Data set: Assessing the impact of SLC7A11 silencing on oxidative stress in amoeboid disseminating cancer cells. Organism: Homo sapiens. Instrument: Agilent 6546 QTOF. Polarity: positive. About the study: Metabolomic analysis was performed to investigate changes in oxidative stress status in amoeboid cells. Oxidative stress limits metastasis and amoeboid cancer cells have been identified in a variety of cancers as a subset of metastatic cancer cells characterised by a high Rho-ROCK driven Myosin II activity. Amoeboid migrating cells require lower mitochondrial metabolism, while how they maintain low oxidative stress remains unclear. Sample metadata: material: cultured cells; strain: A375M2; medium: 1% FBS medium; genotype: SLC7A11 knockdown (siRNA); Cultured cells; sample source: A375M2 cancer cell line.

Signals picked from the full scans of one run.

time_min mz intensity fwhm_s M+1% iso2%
3.55 702.067 9.5e3 4 - -
3.55 235.118 8.7e3 4 - -
3.55 371.227 8.5e3 5 - -
3.55 806.052 7.8e3 7 40 -
3.55 167.092 7.7e3 4 - -
3.55 101.059 6.8e3 4 - -
3.55 100.112 6.6e3 5 - -
3.55 568.017 6.6e3 5 - -
3.55 130.086 6.5e3 4 - -
3.55 155.117 6.5e3 6 - -
3.55 580.017 6.1e3 5 - -
3.55 110.060 5.9e3 10 - -
3.55 361.182 5.6e3 5 - -
3.55 330.058 5.5e3 5 - -
3.57 343.232 2.7e4 8 25 -
3.57 183.112 2.5e4 8 15 -
3.57 155.081 2.1e4 8 13 -
3.57 200.138 2.0e4 8 12 -
3.57 252.169 1.4e4 5 - -
3.57 884.040 1.1e4 5 34 16
3.57 158.117 1.1e4 6 - -
3.57 102.091 1.0e4 7 - -
3.57 561.943 8.6e3 13 21 -
3.57 828.037 8.0e3 6 24 -
3.57 181.096 7.5e3 6 - -
3.57 122.060 7.3e3 10 - -
3.57 100.075 6.9e3 6 - -
3.57 602.001 5.8e3 5 - -
3.57 141.138 5.7e3 5 - -
3.57 766.037 5.5e3 6 42 48
3.58 202.179 2.5e4 6 14 -
3.58 150.054 2.1e4 6 - -
3.58 214.154 1.8e4 6 - -
3.58 314.206 1.3e4 6 29 -
3.58 115.122 1.0e4 6 - -
3.58 294.141 9.8e3 6 - -
3.60 229.154 1.7e4 6 23 -
3.60 583.925 9.8e3 18 26 -
3.60 355.232 8.6e3 5 - -
3.60 611.922 8.0e3 12 22 -
3.60 178.085 7.5e3 9 - -
3.60 330.201 6.9e3 6 - -
3.60 215.138 5.9e3 6 - -
3.60 316.123 5.6e3 6 - -
3.62 164.929 2.0e4 12 - -
3.62 123.067 1.4e4 6 - -
3.62 248.148 1.1e4 6 - -
3.62 107.072 9.2e3 5 - -
3.62 105.044 7.0e3 5 - -
3.62 262.127 7.0e3 6 - -
3.62 142.947 6.4e3 15 - -
3.62 137.046 5.9e3 8 - -
3.63 446.082 8.8e3 8 - -
3.63 424.100 6.9e3 9 - -
3.65 136.930 1.7e4 31 - -
3.65 200.974 1.2e4 9 - -
3.65 264.898 1.1e4 21 - -
3.65 362.874 9.5e3 16 - -
3.65 178.992 6.2e3 10 - -
3.65 120.953 5.6e3 16 - -
3.67 138.065 1.3e4 6 - -
3.67 156.076 7.5e3 6 - -
3.67 184.060 5.4e3 7 - -
3.68 241.078 1.6e4 7 - -
3.68 241.117 1.3e4 8 23 -
3.68 219.097 8.5e3 8 - -
3.68 158.153 6.3e3 7 - -
3.68 263.060 6.2e3 7 - -
3.68 162.049 6.0e3 16 - -
3.70 130.097 7.7e3 8 - -
3.72 385.073 2.0e4 7 20 -
3.72 212.974 8.5e3 14 - -
3.72 301.179 8.4e3 8 - -
3.72 344.089 5.6e3 5 - -
3.73 224.905 9.0e3 34 - -
3.73 462.843 7.9e3 27 - -
3.73 652.049 5.9e3 30 - -
3.75 341.109 5.6e3 6 - -
3.77 922.005 1.5e4 30 - -
3.77 190.992 6.1e3 16 - -
3.77 331.995 6.0e3 14 - -
3.78 242.000 1.7e4 13 11 -
3.80 418.877 1.2e4 38 - -
3.80 440.860 1.1e4 36 - -
3.80 439.945 7.4e3 12 - -
3.80 461.926 5.6e3 10 - -
3.82 202.923 1.8e4 100 - -
3.82 203.051 1.0e4 27 - -
3.82 433.928 7.1e3 18 - -
3.83 220.018 2.3e4 13 - -
3.83 922.024 8.1e3 12 - -
3.83 134.044 7.5e3 11 - -
3.85 206.054 9.9e3 24 - -
3.87 411.946 1.1e4 19 - -
3.87 334.875 6.5e3 28 - -
3.88 280.091 1.5e4 26 - -
3.88 109.991 8.1e3 15 - -
3.90 221.018 8.3e3 23 - -
3.92 258.881 8.6e3 21 - -
3.92 312.894 6.3e3 12 - -
3.95 396.888 7.0e3 7 - -
3.97 218.888 8.7e3 24 - -
4.00 246.933 8.7e3 17 - -
4.00 121.050 8.3e3 17 - -
4.02 203.222 7.2e3 31 - -
4.03 428.828 1.2e4 21 - -
4.07 396.883 6.4e3 7 22 -
4.08 182.963 6.9e3 16 - -
4.13 368.875 1.3e4 13 - -
4.13 374.892 1.0e4 11 - -
4.18 352.908 2.0e4 15 15 -
4.20 139.023 1.3e4 7 - -
4.20 192.997 1.2e4 8 - -
4.20 254.997 9.9e3 5 - -
4.20 314.950 9.3e3 12 - -
4.20 292.956 6.9e3 11 - -
4.20 214.010 6.3e3 6 - -
4.20 211.008 6.3e3 5 - -
4.20 176.946 5.7e3 14 - -
4.22 389.964 2.3e4 6 - -
4.22 272.159 2.1e4 5 - -
4.22 118.086 1.6e4 5 - -
4.22 330.012 1.4e4 5 - -
4.22 209.127 1.4e4 5 - -
4.22 241.078 1.3e4 5 - -
4.22 406.028 1.3e4 5 - -
4.22 396.895 1.3e4 35 - -
4.22 230.987 1.1e4 5 - -
4.22 423.007 1.1e4 5 - -
4.22 167.018 1.0e4 5 - -
4.22 100.011 9.6e3 5 - -
4.22 170.012 9.3e3 6 - -
4.22 331.013 8.5e3 5 - -
4.22 389.048 6.3e3 7 - -
4.22 110.071 6.3e3 8 - -
4.22 316.939 6.2e3 7 - -
4.22 428.008 5.6e3 4 - -
4.22 160.132 5.4e3 5 - -
4.23 363.091 2.4e4 5 14 -
4.23 105.000 1.8e4 4 - -
4.23 106.065 1.7e4 5 - -
4.23 428.925 1.5e4 7 - -
4.23 405.026 1.2e4 10 - -
4.23 158.153 1.2e4 4 - -
4.23 390.965 1.1e4 6 22 -
4.23 341.109 1.1e4 6 - -
4.23 248.031 1.1e4 4 - -
4.23 111.007 9.2e3 6 - -
4.23 407.030 9.0e3 5 - -
4.23 451.003 8.0e3 7 - -
4.23 144.101 7.7e3 4 - -
4.23 465.064 7.5e3 6 - -
4.23 434.942 7.4e3 8 - -
4.23 390.059 7.2e3 4 - -
4.23 105.044 7.1e3 6 - -
4.23 139.002 7.0e3 6 - -
4.23 412.960 6.7e3 4 - -
4.23 258.979 6.6e3 8 - -
4.23 363.968 6.1e3 6 - -
4.23 145.049 6.0e3 5 - -
4.23 464.062 5.9e3 6 - -
4.23 281.123 5.5e3 6 - -
4.23 385.073 5.3e3 4 - -
4.23 304.015 5.3e3 4 - -
4.25 195.112 1.9e4 22 17 -
4.25 481.041 1.9e4 5 19 -
4.25 204.031 1.6e4 5 - -
4.25 250.036 1.5e4 6 - -
4.25 272.019 1.4e4 5 - -
4.25 112.021 1.3e4 7 - -
4.25 138.065 1.0e4 6 - -
4.25 156.076 9.1e3 4 - -
4.25 311.006 9.0e3 11 - -
4.25 128.034 8.0e3 6 - -
4.25 229.154 7.6e3 5 - -
4.25 523.109 7.6e3 8 - -
4.25 509.040 7.2e3 5 - -
4.25 140.016 7.0e3 5 - -
4.25 567.074 6.4e3 9 - -
4.25 116.070 6.2e3 7 - -
4.25 444.890 5.7e3 13 - -
4.25 368.971 5.7e3 7 - -
4.25 158.026 5.7e3 6 - -
4.27 486.960 1.8e4 14 17 16
4.27 470.994 1.4e4 9 - -
4.27 539.076 8.8e3 6 - -
4.27 453.316 7.5e3 10 26 -
4.27 450.991 7.3e3 11 - -
4.27 241.117 7.3e3 9 - -
4.27 514.959 6.1e3 13 - -
4.27 228.029 5.6e3 5 - -
4.27 274.039 5.5e3 21 - -
4.28 449.006 1.3e4 13 22 -
4.28 251.079 1.2e4 9 - -
4.28 492.976 9.4e3 13 - -
4.28 284.007 8.3e3 6 - -
4.28 100.039 6.8e3 21 - -
4.28 183.112 5.7e3 15 - -
4.30 418.057 1.6e4 7 15 -
4.30 348.121 1.3e4 31 - -
